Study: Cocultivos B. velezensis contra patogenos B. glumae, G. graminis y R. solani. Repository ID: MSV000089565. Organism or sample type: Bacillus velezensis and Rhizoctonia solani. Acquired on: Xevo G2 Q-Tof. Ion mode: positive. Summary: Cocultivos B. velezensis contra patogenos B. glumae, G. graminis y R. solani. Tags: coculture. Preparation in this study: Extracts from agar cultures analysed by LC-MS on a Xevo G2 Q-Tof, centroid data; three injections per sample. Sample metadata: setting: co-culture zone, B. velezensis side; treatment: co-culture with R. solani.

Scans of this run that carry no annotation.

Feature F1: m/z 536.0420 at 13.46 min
321.1706 999
264.0969 866
200.0639 695
323.1655 494
281.1318 416
281.1554 401
196.0296 313
282.1631 273
105.0695 262
199.0549 257
333.1749 251
172.0375 224
195.0316 224
335.1711 219

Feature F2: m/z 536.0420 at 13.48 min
264.0970 999
333.1725 856
321.1695 768
195.0217 541
281.1407 522
200.0647 298
208.0307 290
185.0141 274
318.7930 256
308.8265 237
197.0487 224
117.9829 218
322.1700 197
172.0418 192

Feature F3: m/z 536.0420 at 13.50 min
200.0669 999
264.1028 938
321.1714 938
333.1649 856
281.1351 505
318.8016 380
322.1841 370
223.0502 366
331.1647 346
335.1656 289
194.0177 279
195.0288 265
381.9403 245
145.0079 236

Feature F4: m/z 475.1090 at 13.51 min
116.0563 999
172.1200 960
173.1229 416
174.1167 260
118.0522 219
117.0587 187
128.1468 67
59.9937 38
175.1185 28

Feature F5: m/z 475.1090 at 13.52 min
172.1197 999
116.0563 934
173.1234 423
174.1168 254
118.0530 214
117.0586 178
128.1467 61
175.1198 36
57.0726 32
59.9935 28
119.0550 27

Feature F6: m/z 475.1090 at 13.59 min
172.1193 999
116.0562 967
173.1230 441
174.1167 241
118.0528 225
117.0592 209
128.1473 46
57.0724 35
59.9930 29
175.1202 29
119.0542 28

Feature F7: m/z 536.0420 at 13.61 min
321.1718 999
323.1618 575
335.1703 480
333.1693 405
322.1784 314
200.0638 287
281.1354 287
89.0647 273
264.1040 230
195.0308 227
324.1762 207
137.0634 203
130.9894 170
90.0660 159

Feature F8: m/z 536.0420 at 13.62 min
321.1723 999
89.0642 672
264.0981 607
133.0930 561
333.1569 521
172.0374 392
116.0532 382
333.1747 351
175.0316 349
370.1693 330
331.1524 302
200.0634 299
215.0609 296
323.1656 278

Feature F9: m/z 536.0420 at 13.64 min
89.0622 999
333.1714 498
321.1677 474
264.0967 420
323.1739 308
200.0651 212
172.0373 191
334.1714 190
133.0911 186
400.2102 184
174.0282 166
132.9832 166
534.3872 164
468.0323 157

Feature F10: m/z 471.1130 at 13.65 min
172.1198 999
116.0566 834
173.1230 66
128.1481 42
117.0589 35
174.1170 23
59.9938 20

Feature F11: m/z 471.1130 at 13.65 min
172.1198 999
116.0563 836
173.1242 78
117.0592 48
128.1464 36
59.9947 28
406.1150 20

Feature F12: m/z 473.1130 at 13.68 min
172.1195 999
116.0563 648
406.1150 200
173.1226 146
117.0585 76
407.1206 68
174.1176 56
230.9102 40
118.0523 37
263.8868 37
128.1469 35
390.0859 33
364.0966 27
59.9942 25

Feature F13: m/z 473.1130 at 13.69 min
172.1196 999
116.0565 670
406.1129 332
173.1226 105
117.0584 94
407.1209 56
118.0514 44
174.1144 41
128.1485 39
204.0903 37
263.8954 36
199.9459 33
408.1011 29
264.9854 28

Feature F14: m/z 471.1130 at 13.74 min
172.1200 999
116.0571 782
406.1187 68
173.1227 68
261.8945 58
128.1487 57
59.9924 41
117.0583 31
228.9116 29
305.9920 28
57.0728 25

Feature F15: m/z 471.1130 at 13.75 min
172.1201 999
116.0564 704
173.1240 70
197.9460 58
261.8952 50
228.9145 49
117.0581 47
406.1154 44
57.0729 41
199.9459 34
128.1458 28
263.8959 22
59.9926 21

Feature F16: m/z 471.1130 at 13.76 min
172.1205 999
116.0562 803
228.9114 92
263.8943 80
197.9495 74
173.1242 73
261.8949 63
406.1077 40
59.9940 39
128.1483 35
230.9105 34
117.0625 29
118.0531 27
215.9644 22

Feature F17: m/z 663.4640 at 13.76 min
495.2755 999
439.2118 874
383.1485 523
327.0845 368
496.2796 251
440.2148 165
551.3373 105
384.1524 71
124.0913 44
552.3369 35
328.0899 32
497.2818 28
441.2179 20

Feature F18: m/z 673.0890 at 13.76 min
172.1204 999
116.0565 593
173.1232 103
128.1475 55
471.1150 33
174.1177 27
117.0591 25
118.0522 21
473.1129 21

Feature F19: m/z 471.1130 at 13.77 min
172.1205 999
116.0561 757
261.8936 125
228.9121 104
230.9078 96
173.1252 90
197.9473 86
406.1197 67
199.9497 44
128.1452 39
263.8899 37
174.1116 34
59.9929 33
262.9001 25

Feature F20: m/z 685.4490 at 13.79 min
685.4463 999
386.1852 24
494.2700 20
530.2598 18
83.0862 16
121.0228 12
255.0841 12
530.2217 12
531.2439 12
530.2850 11
187.0739 11
283.1169 10
220.1688 9
496.2871 9

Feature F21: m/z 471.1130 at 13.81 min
172.1204 999
116.0561 668
261.8927 527
197.9496 321
228.9145 243
263.8922 226
230.9080 183
199.9464 105
117.0603 60
215.9552 48
229.9236 46
57.0723 45
262.8957 35
279.9029 35

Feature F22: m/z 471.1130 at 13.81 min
172.1199 999
116.0558 946
228.9125 406
261.8932 376
197.9503 333
263.8888 291
230.9122 216
199.9448 202
229.9139 116
215.9602 88
262.8966 75
128.1477 67
59.9916 66
246.9217 58

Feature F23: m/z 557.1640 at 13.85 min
557.1624 999
441.3694 113
540.3808 55
200.0702 53
539.3716 49
282.0587 46
168.1535 39
290.0640 34
269.0019 33
441.4834 29
442.3657 25
249.1456 25
323.0739 24
359.0707 23

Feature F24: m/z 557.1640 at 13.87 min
557.1608 999
441.3585 276
208.0426 60
91.0559 26
209.0314 22
268.9917 20
283.0599 20
366.1499 19
483.1379 19
225.0939 16
281.0576 15
267.1145 15
465.3774 15
539.3678 15

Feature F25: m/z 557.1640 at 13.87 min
557.1618 999
441.3666 207
442.3545 103
209.0381 85
211.0204 39
116.0578 37
223.0683 35
539.3971 34
200.0662 30
540.3694 27
300.1069 23
473.0674 23
119.0845 22
516.3520 21

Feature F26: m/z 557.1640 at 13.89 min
557.1623 999
441.3622 554
421.5137 127
271.0918 103
350.8142 88
442.3742 84
88.0208 77
401.2569 64
407.2144 54
133.1062 50
539.3911 46
279.0877 45
271.2488 42
159.1152 41

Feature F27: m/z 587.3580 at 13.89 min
385.1767 999
373.1766 912
419.1659 831
421.1632 375
387.1758 368
375.1760 259
420.1681 188
386.1805 177
278.1014 157
374.1796 152
224.0530 87
225.0589 78
280.1029 72
358.1645 67

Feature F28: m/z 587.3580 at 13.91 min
385.1774 999
419.1664 749
373.1767 713
387.1771 374
421.1647 371
375.1761 240
386.1795 176
420.1695 164
278.1003 161
374.1794 120
224.0539 89
358.1638 85
280.1065 58
170.0094 54

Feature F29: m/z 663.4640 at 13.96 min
495.2744 999
439.2108 894
383.1460 540
327.0848 326
496.2781 268
440.2139 191
551.3411 106
384.1507 79
328.0872 49
552.3437 41
251.0516 25
497.2795 23

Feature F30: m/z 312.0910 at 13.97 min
171.0281 999
266.1017 384
105.0718 345
157.0132 332
267.1118 331
107.0888 291
155.9900 279
159.0099 279
251.0733 255
173.0230 253
117.9582 230
158.0175 225
129.0644 212
91.0599 204

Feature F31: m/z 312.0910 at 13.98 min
171.0245 999
91.0571 510
278.1103 426
107.0897 357
251.0911 324
95.0893 303
266.1050 283
170.0227 258
166.9934 227
171.0098 227
79.0588 219
146.0997 212
102.9528 178
116.9777 175

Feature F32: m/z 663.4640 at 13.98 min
495.2734 999
439.2101 812
383.1462 525
327.0839 310
496.2770 266
440.2127 161
551.3359 96
384.1506 88
328.0911 37
497.2820 26
552.3408 23

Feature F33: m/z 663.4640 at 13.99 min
495.2745 999
439.2108 810
383.1472 503
327.0853 307
496.2788 226
440.2137 143
384.1503 83
551.3404 70
328.0889 37
497.2851 33
552.3419 30
441.2162 27
124.0882 26

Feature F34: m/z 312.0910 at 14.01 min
171.0297 999
107.0888 592
91.0558 556
144.9955 382
77.0412 353
169.0104 338
142.9790 330
105.0733 324
115.9607 306
173.0306 306
278.0986 306
157.0140 281
79.0581 246
266.1004 239

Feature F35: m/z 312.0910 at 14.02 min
171.0253 999
107.0904 907
115.9596 687
105.0736 613
278.1060 432
93.0708 321
169.0130 298
170.0194 280
173.0304 272
91.0597 268
116.9797 257
79.0585 231
142.9923 220
174.9453 211

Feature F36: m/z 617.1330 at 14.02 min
617.1303 999
418.1902 7

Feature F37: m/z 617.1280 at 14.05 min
617.1285 999
387.1903 45
353.1412 15
418.1854 13
225.0594 10
374.1662 6
582.9089 6
141.1500 6
332.1228 5
116.0592 5
224.1645 5

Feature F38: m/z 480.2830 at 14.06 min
278.1025 999
280.1011 430
312.0913 274
266.1021 169
279.1064 164
314.0890 134
171.0250 117
251.0898 100
170.0167 90
268.1007 62
172.0236 50
224.0529 50
313.0933 44
267.1152 39

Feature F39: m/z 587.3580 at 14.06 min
385.1767 999
419.1656 540
387.1760 385
421.1636 253
386.1804 200
420.1686 114
224.0537 96
373.1770 87
278.1023 77
358.1656 57
223.0442 48
388.1790 45
170.0107 42
225.0596 32

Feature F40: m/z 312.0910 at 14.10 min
171.0260 999
107.0889 968
91.0581 524
115.9593 392
170.0182 379
169.0084 333
79.0583 324
154.9930 306
116.9790 279
224.0566 235
142.9920 221
105.0744 219
279.1071 213
210.0156 204

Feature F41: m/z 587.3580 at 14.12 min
385.1763 999
419.1656 429
387.1769 320
421.1629 157
386.1808 156
420.1707 72
278.1035 50
383.1610 49
223.0443 47
224.0532 44
358.1654 42
373.1772 42
225.0546 33
388.1776 31

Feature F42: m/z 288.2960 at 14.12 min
106.0918 999
88.0782 678
288.2980 363
270.2837 335
70.0596 163
102.0960 151
100.9657 101
89.0763 84
214.9770 69
270.2968 69
250.9833 66
148.9397 64
248.9692 53
86.0664 47

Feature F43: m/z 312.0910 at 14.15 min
170.0168 999
107.0877 777
171.0274 734
224.0611 576
115.9615 559
79.0596 553
278.0995 453
169.0045 412
105.0738 406
154.9933 403
91.0568 401
116.9784 398
155.9894 370
148.9386 354

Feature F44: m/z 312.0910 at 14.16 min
171.0246 999
107.0877 523
79.0568 482
170.0214 315
173.0233 315
223.0480 291
116.9821 262
142.9871 238
278.1006 230
102.9516 210
115.9603 200
116.0662 185
140.9779 184
224.0580 169

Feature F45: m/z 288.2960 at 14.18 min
88.0782 999
288.2979 408
106.0891 303
70.0688 129
102.1005 74
105.0694 53
245.2774 45
205.0647 43
253.9639 36
79.0587 32
124.0761 32
98.1003 31
101.0784 31
203.0543 29

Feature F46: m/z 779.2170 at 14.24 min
779.2202 999
612.2645 24
269.0014 12
549.3337 9
704.3669 6
613.2580 6
578.2697 6
200.0591 6

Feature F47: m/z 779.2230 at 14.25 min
779.2217 999
612.2624 47
357.0756 33
549.3269 26
356.0736 23
281.0574 21
283.0465 20
343.0173 16
266.9991 16
150.0513 15
207.0388 14
341.0224 12
355.0698 12
147.0686 11

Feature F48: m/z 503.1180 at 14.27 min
281.0581 999
147.0698 578
265.0261 450
326.9740 415
149.0486 310
282.0562 239
248.9932 172
332.1477 147
73.0493 127
221.0845 97
266.0237 94
327.9744 93
328.9615 92
283.0445 84

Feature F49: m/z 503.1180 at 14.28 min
281.0577 999
147.0714 468
265.0270 404
326.9711 347
149.0467 290
282.0577 239
73.0495 117
248.9953 115
320.1473 115
283.0568 107
221.0914 84
327.9709 75
148.0707 49
266.0305 45

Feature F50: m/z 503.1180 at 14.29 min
281.0582 999
147.0707 429
265.0270 383
326.9702 375
149.0491 261
282.0572 223
248.9927 122
73.0509 93
266.0286 91
148.0701 86
327.9703 74
267.0212 69
283.0561 68
221.0853 63

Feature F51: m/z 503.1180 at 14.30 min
281.0580 999
147.0701 575
265.0252 450
326.9710 289
149.0494 227
282.0550 205
283.0536 150
327.9741 110
248.9912 109
73.0498 74
221.0891 62
267.0159 59
149.0672 53
148.0695 42

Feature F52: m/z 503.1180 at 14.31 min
281.0578 999
147.0701 518
265.0256 360
326.9691 335
149.0493 325
282.0542 278
248.9948 131
283.0485 115
221.0873 94
267.0172 92
150.0499 87
332.1399 85
266.0240 77
148.0732 69

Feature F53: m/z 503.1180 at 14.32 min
281.0567 999
147.0697 520
265.0259 408
326.9719 313
149.0481 267
282.0568 239
327.9746 116
248.9958 110
73.0506 103
221.0875 98
283.0569 86
267.0189 83
266.0265 67
328.9743 66

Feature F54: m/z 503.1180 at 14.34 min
281.0579 999
147.0704 691
326.9758 382
282.0574 376
265.0280 371
149.0510 322
332.1505 213
283.0556 178
73.0495 176
266.0255 168
267.0240 158
248.9959 131
320.1504 125
221.0921 123

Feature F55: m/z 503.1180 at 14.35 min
281.0589 999
149.0509 490
265.0246 449
282.0632 365
332.1531 304
147.0714 280
327.9753 201
320.1571 143
73.0510 139
342.1216 133
283.0521 123
266.0233 120
326.9713 118
268.0149 106

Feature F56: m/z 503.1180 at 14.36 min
281.0548 999
149.0489 672
147.0716 554
265.0234 536
326.9689 443
320.1552 406
332.1471 230
282.0699 188
266.0249 155
267.0161 125
328.9800 124
283.1077 120
282.0444 100
282.0558 98

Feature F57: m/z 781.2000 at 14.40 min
781.2003 999
612.2609 28
549.3457 16
580.3129 15
614.2468 12
550.3323 10
614.2761 10
614.3170 9
698.9210 8
699.4067 8
198.0454 7
613.2733 7
279.1086 7
558.4702 7

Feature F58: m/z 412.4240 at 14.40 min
230.2530 999
212.2421 249
159.0273 163
171.0275 144
231.2565 109
227.2057 83
205.0149 81
116.9793 49
95.0896 43
213.2467 43
107.0882 41
150.9684 37
394.4078 29
79.0563 20

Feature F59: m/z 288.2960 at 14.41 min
88.0779 999
288.2953 852
106.0900 730
205.0080 289
102.0967 233
106.0792 212
250.9717 147
70.0666 137
70.0736 137
248.9937 135
85.0992 107
109.9773 86
203.0052 72
120.0543 70

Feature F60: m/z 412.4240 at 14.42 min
230.2528 999
212.2419 251
231.2555 141
159.0268 116
171.0265 102
227.2074 89
95.0889 47
205.0162 43
213.2462 32
394.4090 30
107.0884 29
109.1059 28
116.9796 27
